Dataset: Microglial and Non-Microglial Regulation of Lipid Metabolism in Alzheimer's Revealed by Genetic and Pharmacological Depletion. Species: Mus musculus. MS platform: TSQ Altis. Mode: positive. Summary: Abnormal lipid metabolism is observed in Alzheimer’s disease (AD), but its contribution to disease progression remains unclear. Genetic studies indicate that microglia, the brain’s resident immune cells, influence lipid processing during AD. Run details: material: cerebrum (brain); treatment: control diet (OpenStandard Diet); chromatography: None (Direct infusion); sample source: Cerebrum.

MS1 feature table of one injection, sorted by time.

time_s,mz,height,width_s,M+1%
43,998.0,2.0e5,10,-
43,862.8,1.9e5,6,-
43,996.0,1.9e5,10,-
43,686.2,1.7e5,20,-
43,948.7,1.7e5,3,-
43,541.3,1.7e5,6,-
43,596.3,1.6e5,14,-
43,591.4,1.5e5,7,-
43,592.5,1.5e5,11,-
43,595.7,1.3e5,11,-
43,637.1,1.3e5,14,-
44,630.5,2.1e5,5,-
44,593.3,2.1e5,11,-
44,906.2,1.9e5,11,-
44,966.5,1.8e5,5,-
44,505.1,1.7e5,6,-
44,503.3,1.4e5,16,-
44,586.8,1.4e5,11,-
44,556.0,1.3e5,19,-
44,557.7,1.3e5,7,-
44,555.2,1.3e5,12,-
44,505.8,1.2e5,6,-
44,640.7,1.1e5,13,-
45,549.2,2.0e5,5,-
45,687.5,1.9e5,10,-
45,686.6,1.8e5,12,-
45,637.7,1.7e5,8,-
45,544.6,1.7e5,11,-
45,508.9,1.7e5,17,-
45,690.6,1.6e5,14,-
45,558.7,1.6e5,12,-
45,961.2,1.4e5,7,-
45,632.2,1.4e5,9,-
45,511.8,1.3e5,6,-
45,591.9,1.2e5,22,-
46,516.2,2.0e5,16,-
46,937.3,1.9e5,6,-
46,883.8,1.9e5,6,-
46,947.4,1.9e5,8,-
46,936.4,1.8e5,4,-
